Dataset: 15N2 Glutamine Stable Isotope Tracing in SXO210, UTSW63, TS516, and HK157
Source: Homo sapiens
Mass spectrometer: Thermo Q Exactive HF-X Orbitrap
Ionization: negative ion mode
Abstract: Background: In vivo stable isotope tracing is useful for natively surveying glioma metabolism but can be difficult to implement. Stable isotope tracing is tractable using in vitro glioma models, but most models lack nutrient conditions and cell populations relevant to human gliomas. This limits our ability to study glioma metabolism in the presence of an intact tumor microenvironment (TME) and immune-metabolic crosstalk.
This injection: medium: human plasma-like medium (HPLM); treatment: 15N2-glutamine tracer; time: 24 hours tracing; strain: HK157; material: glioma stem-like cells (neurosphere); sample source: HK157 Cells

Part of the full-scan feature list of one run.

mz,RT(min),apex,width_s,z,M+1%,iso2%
136.991,7.82,1.1e5,40,-,-,-
350.017,7.82,1.1e5,5,-,-,-
402.895,7.82,1.0e5,6,-,-,-
462.851,7.82,8.3e4,7,-,-,-
123.982,7.84,6.5e5,9,-,-,-
292.058,7.84,5.8e5,6,-,-,-
367.105,7.84,2.8e5,8,-,-,-
145.051,7.84,2.5e5,7,-,-,-
576.030,7.84,1.9e5,10,-,-,-
308.032,7.84,1.4e5,5,-,-,-
315.854,7.84,1.1e5,8,-,-,-
309.170,7.84,8.5e4,18,-,-,-
323.037,7.86,4.5e5,9,-,-,-
125.035,7.86,3.0e5,10,-,-,-
107.025,7.86,3.0e5,9,-,-,-
145.071,7.86,2.8e5,7,-,-,-
127.053,7.86,2.5e5,10,-,-,-
325.125,7.86,2.1e5,8,-,-,-
291.131,7.86,1.6e5,6,-,-,-
276.953,7.86,1.3e5,7,-,-,-
170.997,7.86,1.2e5,7,-,-,-
160.015,7.86,7.3e4,57,-,-,-
154.966,7.86,5.7e4,14,-,-,-
182.020,7.86,5.6e4,10,-,-,-
722.057,7.86,5.5e4,8,-,-,-
218.994,7.88,5.1e5,7,-,-,-
145.066,7.88,2.4e5,11,-,-,-
260.979,7.88,2.2e5,8,-,-,-
224.021,7.88,1.8e5,69,-,-,-
720.061,7.88,1.5e5,7,-,-,-
341.108,7.88,1.5e5,13,-,-,-
109.040,7.88,1.3e5,10,-,-,-
736.034,7.88,1.3e5,5,-,-,-
262.976,7.88,1.2e5,11,-,-,-
211.001,7.88,1.1e5,6,-,-,-
295.042,7.88,1.1e5,10,-,-,-
278.950,7.88,1.0e5,7,-,-,-
183.017,7.88,1.0e5,6,-,-,-
84.045,7.88,9.5e4,7,-,-,-
320.934,7.88,9.5e4,6,-,-,-
445.004,7.88,9.2e4,5,-,-,-
217.003,7.88,8.7e4,23,-,-,-
394.867,7.88,8.7e4,5,-,-,-
327.012,7.88,7.6e4,5,-,-,-
284.775,7.88,7.2e4,6,-,-,-
300.749,7.88,7.0e4,5,-,-,-
215.092,7.88,6.6e4,18,-,-,-
103.040,7.88,5.4e4,58,-,-,-
392.870,7.88,5.3e4,5,-,-,-
73.970,7.88,5.0e4,22,-,-,-
313.113,7.90,7.1e5,7,1,17,-
145.066,7.90,5.4e5,9,-,-,-
131.046,7.90,4.7e5,3,-,-,-
662.102,7.90,3.5e5,8,1,24,-
220.991,7.90,1.7e5,8,-,-,-
336.908,7.90,1.2e5,7,-,-,-
142.020,7.90,1.1e5,18,-,-,-
334.911,7.90,1.1e5,8,-,-,-
562.036,7.90,1.1e5,8,-,-,-
96.009,7.90,7.8e4,41,-,-,-
598.013,7.90,7.0e4,10,-,-,-
155.037,7.90,5.5e4,15,-,-,-
243.038,7.90,5.1e4,10,-,-,-
167.044,7.91,4.1e5,7,-,-,-
230.039,7.91,2.2e5,6,-,-,-
227.065,7.91,1.6e5,8,-,-,-
371.071,7.91,1.1e5,7,-,-,-
225.002,7.91,8.2e4,7,-,-,-
240.976,7.91,7.2e4,5,-,-,-
76.970,7.93,2.1e5,22,-,-,-
119.947,7.93,1.7e5,14,-,-,-
156.001,7.93,1.5e5,62,-,-,-
319.027,7.93,9.1e4,8,-,-,-
126.031,7.93,7.9e4,29,-,-,-
201.076,7.93,6.1e4,9,-,-,-
129.031,7.93,4.5e4,12,-,-,-
117.056,7.93,4.4e4,16,-,-,-
156.991,7.95,7.2e5,112,-,-,-
189.005,7.95,5.8e5,3,1,9,-
242.052,7.95,1.0e5,22,-,-,-
121.944,7.95,6.9e4,7,-,-,-
168.994,7.95,6.6e4,8,-,-,-
256.991,7.95,4.2e4,15,-,-,-
299.097,7.97,3.1e5,7,-,-,-
131.018,7.97,1.3e5,9,-,-,-
169.002,7.97,6.5e4,12,-,-,-
111.009,7.97,4.8e4,22,-,-,-
380.905,7.97,4.3e4,10,-,-,-
111.020,7.99,2.6e5,13,-,-,-
204.978,7.99,1.7e5,6,-,-,-
412.031,7.99,1.1e5,7,-,-,-
167.023,7.99,7.4e4,9,-,-,-
159.066,7.99,6.1e4,7,-,-,-
121.004,7.99,5.9e4,9,-,-,-
74.962,7.99,5.8e4,10,-,-,-
384.957,7.99,5.6e4,12,-,-,-
114.019,8.01,6.2e5,8,1,5,-
285.081,8.01,5.3e5,6,-,-,-
153.028,8.01,2.7e5,7,-,-,-
213.049,8.01,1.9e5,7,-,-,-
216.023,8.01,1.6e5,8,-,-,-
95.025,8.01,1.4e5,9,-,-,-
243.029,8.01,1.4e5,9,-,-,-
305.011,8.01,1.3e5,8,-,-,-
235.031,8.01,8.6e4,5,-,-,-
251.005,8.01,7.3e4,6,-,-,-
226.961,8.01,5.8e4,5,-,-,-
132.043,8.01,5.7e4,8,-,-,-
220.944,8.01,4.4e4,13,-,-,-
119.059,8.01,4.3e4,15,-,-,-
210.987,8.01,4.2e4,6,-,-,-
116.972,8.03,3.0e5,14,-,-,-
74.036,8.03,1.7e5,7,-,-,-
311.109,8.03,1.0e5,8,-,-,-
156.028,8.03,9.5e4,6,-,-,-
336.898,8.03,9.4e4,10,-,-,-
316.879,8.03,8.4e4,8,-,-,-
262.955,8.03,5.2e4,6,-,-,-
170.012,8.03,4.8e4,10,-,-,-
471.105,8.03,4.3e4,6,-,-,-
238.911,8.03,4.2e4,9,-,-,-
229.023,8.03,4.0e4,5,-,-,-
231.018,8.05,4.6e5,8,-,-,-
154.947,8.05,3.9e5,12,-,-,-
286.912,8.05,2.6e5,10,-,-,-
232.979,8.05,1.3e5,13,-,-,-
118.969,8.05,1.1e5,14,-,-,-
174.954,8.05,9.6e4,13,-,-,-
287.911,8.05,4.2e4,7,-,-,-
232.924,8.07,3.6e5,10,-,-,-
209.934,8.07,2.5e5,12,1,15,39
128.010,8.07,2.4e5,21,-,-,-
235.953,8.07,2.1e5,9,-,-,-
173.957,8.07,1.5e5,13,-,-,-
288.909,8.07,1.3e5,9,-,-,-
140.071,8.07,6.9e4,20,-,-,-
340.924,8.07,5.4e4,6,-,-,-
233.924,8.07,5.3e4,8,-,-,-
386.017,8.09,1.7e5,13,-,-,-
401.991,8.09,1.6e5,11,-,-,-
275.054,8.09,1.3e5,8,-,-,-
388.014,8.09,9.8e4,10,-,-,-
231.098,8.09,9.6e4,16,-,-,-
161.993,8.09,8.1e4,5,-,-,-
189.077,8.09,6.4e4,9,-,-,-
237.091,8.09,6.3e4,17,-,-,-
140.986,8.09,5.6e4,21,-,-,-
246.020,8.09,5.6e4,6,-,-,-
237.124,8.09,5.5e4,7,-,-,-
142.996,8.09,5.2e4,10,-,-,-
360.010,8.09,4.9e4,18,-,-,-
154.966,8.09,4.5e4,13,-,-,-
144.029,8.09,4.3e4,8,-,-,-
173.057,8.09,4.2e4,7,-,-,-
203.067,8.11,4.9e5,32,-,-,-
122.985,8.11,4.4e5,7,-,-,-
213.005,8.11,4.4e5,28,-,-,-
218.035,8.11,3.9e5,9,-,-,-
305.044,8.11,1.7e5,9,-,-,-
191.019,8.11,1.4e5,18,-,-,-
178.972,8.11,1.4e5,8,-,-,-
154.928,8.11,7.2e4,7,-,-,-
204.988,8.11,6.8e4,8,-,-,-
124.040,8.11,6.2e4,18,-,-,-
159.077,8.11,6.0e4,22,-,-,-
110.940,8.11,5.0e4,14,-,-,-
182.059,8.13,5.0e5,8,-,-,-
154.026,8.13,5.0e5,13,-,-,-
244.059,8.13,3.1e5,8,-,-,-
305.973,8.13,2.5e5,11,-,-,-
511.124,8.13,1.7e5,8,-,-,-
346.055,8.13,1.4e5,11,-,-,-
220.032,8.13,1.3e5,8,-,-,-
72.009,8.13,1.2e5,9,-,-,-
104.055,8.13,8.9e4,5,-,-,-
527.098,8.13,8.9e4,8,-,-,-
122.025,8.13,8.5e4,36,-,-,-
74.026,8.13,8.2e4,7,-,-,-
549.080,8.13,8.2e4,7,-,-,-
152.012,8.13,8.1e4,9,-,-,-
533.106,8.13,7.0e4,8,-,-,-
329.056,8.13,6.6e4,9,-,-,-
261.036,8.13,5.0e4,17,-,-,-
228.064,8.13,4.1e4,8,-,-,-
254.078,8.15,4.5e5,9,-,-,-
160.007,8.15,2.3e5,8,-,-,-
143.046,8.15,2.3e5,8,-,-,-
102.055,8.15,2.2e5,5,-,-,-
76.520,8.15,2.0e5,9,-,-,-
224.845,8.15,1.8e5,5,-,-,-
231.059,8.15,1.3e5,5,-,-,-
489.142,8.15,1.1e5,9,-,-,-
177.034,8.15,1.1e5,9,-,-,-
403.555,8.15,1.0e5,14,-,-,-
278.000,8.15,9.5e4,7,-,-,-
95.976,8.15,8.7e4,8,-,-,-
184.109,8.15,7.3e4,6,-,-,-
95.962,8.15,7.0e4,8,-,-,-
292.084,8.15,7.0e4,6,-,-,-
185.082,8.15,5.7e4,20,-,-,-
304.060,8.15,5.6e4,8,-,-,-
397.114,8.15,5.6e4,5,-,-,-
185.057,8.15,5.1e4,8,-,-,-
197.056,8.15,5.1e4,7,-,-,-
162.982,8.15,4.9e4,20,-,-,-
288.066,8.16,5.7e5,8,1,12,-
228.099,8.16,2.9e5,9,-,-,-
210.088,8.16,2.9e5,9,-,-,-
260.088,8.16,1.7e5,8,-,-,-
284.098,8.16,1.6e5,8,-,-,-
664.118,8.16,1.3e5,11,-,-,-
76.521,8.16,1.1e5,8,-,-,-
186.038,8.16,9.0e4,8,-,-,-
141.020,8.16,8.5e4,8,-,-,-
143.107,8.16,8.3e4,25,-,-,-
296.051,8.16,8.1e4,7,-,-,-
543.114,8.16,7.9e4,6,-,-,-
403.988,8.16,7.8e4,10,-,-,-
273.086,8.16,6.2e4,6,-,-,-
153.067,8.16,5.6e4,5,-,-,-
529.118,8.16,5.1e4,5,-,-,-
245.078,8.18,5.8e5,8,1,8,-
635.142,8.18,4.1e5,7,1,17,-
350.040,8.18,2.5e5,9,-,-,-
366.014,8.18,2.2e5,10,-,-,-
657.124,8.18,2.1e5,7,-,-,-
410.050,8.18,1.7e5,9,-,-,-
651.116,8.18,1.5e5,7,-,-,-
299.025,8.18,1.2e5,11,-,-,-
521.132,8.18,1.0e5,6,-,-,-
314.062,8.18,7.6e4,9,-,-,-
285.988,8.18,6.8e4,21,-,-,-
158.989,8.18,6.6e4,39,-,-,-
185.118,8.18,5.2e4,9,-,-,-
179.046,8.18,5.0e4,6,-,-,-
181.015,8.20,2.2e5,80,-,-,-
673.098,8.20,1.5e5,8,-,-,-
695.080,8.20,1.2e5,8,-,-,-
679.106,8.20,9.9e4,8,-,-,-
351.093,8.20,8.8e4,5,-,-,-
613.160,8.20,8.6e4,6,-,-,-
240.062,8.20,8.1e4,6,-,-,-
409.054,8.20,6.6e4,8,-,-,-
119.011,8.20,5.6e4,82,-,-,-
214.009,8.20,5.4e4,15,-,-,-
115.003,8.20,5.3e4,22,-,-,-
119.031,8.20,5.0e4,38,-,-,-
89.026,8.20,4.8e4,6,-,-,-
131.082,8.22,7.3e5,9,-,-,-
146.054,8.22,2.0e5,9,-,-,-
551.023,8.22,1.7e5,6,-,-,-
711.054,8.22,5.6e4,7,-,-,-
167.022,8.22,4.8e4,20,-,-,-
497.093,8.24,3.8e5,8,-,-,-
535.049,8.24,3.3e5,8,1,17,-
513.067,8.24,2.9e5,9,-,-,-
85.029,8.24,1.0e5,11,-,-,-
157.062,8.24,6.6e4,26,-,-,-
379.135,8.24,6.5e4,6,-,-,-
114.936,8.24,5.0e4,43,-,-,-
147.043,8.26,4.5e5,7,-,-,-
129.019,8.26,2.4e5,8,-,-,-
519.075,8.26,2.4e5,7,-,-,-
321.037,8.26,2.2e5,7,-,-,-
327.997,8.26,1.3e5,10,-,-,-
122.033,8.26,1.2e5,15,-,-,-
343.123,8.26,1.1e5,7,-,-,-
329.112,8.26,1.1e5,7,-,-,-
343.019,8.26,1.0e5,6,-,-,-
317.057,8.26,9.6e4,5,-,-,-
170.997,8.26,9.1e4,22,-,-,-
243.098,8.26,6.8e4,7,-,-,-
77.632,8.26,6.5e4,14,-,-,-
74.033,8.26,5.1e4,20,-,-,-
369.011,8.28,3.3e5,7,-,-,-
250.019,8.28,2.9e5,8,-,-,-
291.083,8.28,1.8e5,6,-,-,-
219.978,8.28,1.4e5,8,-,-,-
168.985,8.28,1.3e5,24,-,-,-
582.010,8.28,1.3e5,6,-,-,-
380.975,8.28,1.1e5,7,-,-,-
406.966,8.28,1.0e5,5,-,-,-
193.035,8.28,9.5e4,10,-,-,-
249.023,8.28,9.0e4,7,-,-,-
261.072,8.28,7.8e4,16,-,-,-
227.201,8.28,7.4e4,38,-,-,-
300.890,8.28,7.3e4,17,-,-,-
522.072,8.28,7.3e4,7,-,-,-
77.587,8.28,5.1e4,23,-,-,-
88.048,8.28,4.2e4,22,-,-,-
184.001,8.30,5.1e5,10,-,-,-
544.054,8.30,2.9e5,6,-,-,-
101.024,8.30,2.4e5,13,-,-,-
206.001,8.30,1.6e5,9,-,-,-
265.148,8.30,1.4e5,53,-,-,-
560.028,8.30,1.3e5,6,-,-,-
528.080,8.30,1.3e5,8,-,-,-
172.042,8.30,6.6e4,7,-,-,-
219.062,8.30,6.6e4,8,-,-,-
341.108,8.30,5.6e4,18,-,-,-
297.153,8.30,4.2e4,28,-,-,-
77.576,8.30,4.1e4,17,-,-,-
390.993,8.32,6.1e5,8,-,-,-
204.004,8.32,3.7e5,11,-,-,-
102.057,8.32,3.3e5,5,-,-,-
126.017,8.32,3.2e5,403,-,-,-
228.049,8.32,2.5e5,10,-,-,-
231.023,8.32,2.2e5,10,-,-,-
224.846,8.32,1.9e5,11,-,-,-
100.040,8.32,1.5e5,9,-,-,-
128.063,8.32,1.2e5,8,-,-,-
320.011,8.32,1.0e5,9,-,-,-
488.162,8.32,9.8e4,7,-,-,-
384.834,8.32,8.9e4,21,-,-,-
230.045,8.32,8.9e4,7,-,-,-
534.988,8.32,6.9e4,6,-,-,-
96.977,8.32,5.9e4,32,-,-,-
432.977,8.32,5.4e4,5,-,-,-
334.125,8.34,4.8e5,9,-,-,-
250.031,8.34,3.5e5,6,-,-,-
266.005,8.34,2.8e5,6,-,-,-
169.031,8.34,1.9e5,14,-,-,-
168.949,8.34,1.6e5,47,-,-,-
225.986,8.34,1.6e5,7,-,-,-
241.960,8.34,1.5e5,11,-,-,-
102.064,8.34,1.1e5,178,-,-,-
384.832,8.34,1.0e5,53,-,-,-
164.980,8.34,7.7e4,19,-,-,-
144.030,8.34,5.5e4,25,-,-,-
126.905,8.34,4.3e4,19,-,-,-
301.065,8.35,8.1e5,6,-,-,-
132.002,8.35,3.8e5,5,-,-,-
160.061,8.35,3.6e5,7,-,-,-
317.039,8.35,1.9e5,5,-,-,-
323.047,8.35,1.5e5,5,-,-,-
339.021,8.35,1.5e5,3,-,-,-
376.977,8.35,8.6e4,6,-,-,-
321.087,8.35,6.0e4,11,-,-,-
261.036,8.35,5.7e4,35,-,-,-
157.050,8.35,4.9e4,24,-,-,-
182.043,8.35,4.8e4,7,-,-,-
321.028,8.35,4.6e4,14,-,-,-
140.986,8.35,4.5e4,27,-,-,-
348.038,8.35,4.2e4,19,-,-,-
361.002,8.37,1.7e5,5,-,-,-
345.029,8.37,1.5e5,7,-,-,-
109.004,8.39,3.9e5,159,-,-,-
71.014,8.39,1.2e5,12,-,-,-
176.010,8.39,1.1e5,21,-,-,-
267.963,8.39,1.1e5,8,-,-,-
191.986,8.39,7.6e4,8,-,-,-
267.072,8.39,6.4e4,5,-,-,-
205.962,8.39,6.4e4,5,-,-,-
119.059,8.39,4.3e4,15,-,-,-
346.987,8.41,4.6e5,6,-,-,-
303.023,8.41,4.1e5,7,-,-,-
236.015,8.41,3.6e5,8,-,-,-
169.986,8.41,3.1e5,8,-,-,-
331.013,8.41,3.1e5,6,-,-,-
309.031,8.41,2.9e5,6,-,-,-
189.989,8.41,2.8e5,8,-,-,-
325.005,8.41,2.1e5,7,-,-,-
194.906,8.41,2.1e5,27,-,-,-
362.961,8.41,2.0e5,6,-,-,-
487.100,8.41,9.1e4,8,-,-,-
305.996,8.41,8.6e4,12,-,-,-
236.077,8.41,7.0e4,9,-,-,-
213.968,8.41,6.4e4,7,-,-,-
502.007,8.41,5.2e4,5,-,-,-
115.920,8.41,4.8e4,23,-,-,-
74.962,8.41,4.7e4,14,-,-,-
114.019,8.43,4.3e5,9,-,-,-
251.989,8.43,4.0e5,8,-,-,-
217.007,8.43,2.4e5,8,1,14,-
133.027,8.43,1.8e5,8,-,-,-
428.026,8.43,1.7e5,10,-,-,-
211.971,8.43,1.4e5,8,-,-,-
214.033,8.43,1.4e5,8,-,-,-
227.945,8.43,1.3e5,8,-,-,-
236.004,8.43,1.1e5,7,-,-,-
522.005,8.43,9.1e4,6,-,-,-
291.981,8.43,7.8e4,7,-,-,-
484.049,8.43,7.6e4,7,-,-,-
395.929,8.43,6.9e4,8,-,-,-
276.007,8.43,6.2e4,6,-,-,-
229.942,8.43,6.0e4,8,-,-,-
521.033,8.43,5.5e4,5,-,-,-
340.979,8.43,5.4e4,5,-,-,-
312.908,8.43,4.2e4,13,-,-,-
429.058,8.45,3.5e5,8,1,13,-
220.000,8.45,1.0e5,24,-,-,-
95.980,8.45,9.0e4,44,-,-,-
506.031,8.45,8.3e4,5,-,-,-
543.987,8.45,7.0e4,5,-,-,-
528.013,8.45,5.9e4,5,-,-,-
384.985,8.45,5.6e4,9,-,-,-
451.040,8.45,5.1e4,7,-,-,-
120.035,8.45,4.4e4,17,-,-,-
500.023,8.45,4.1e4,6,-,-,-
92.928,8.47,1.3e5,11,-,-,-
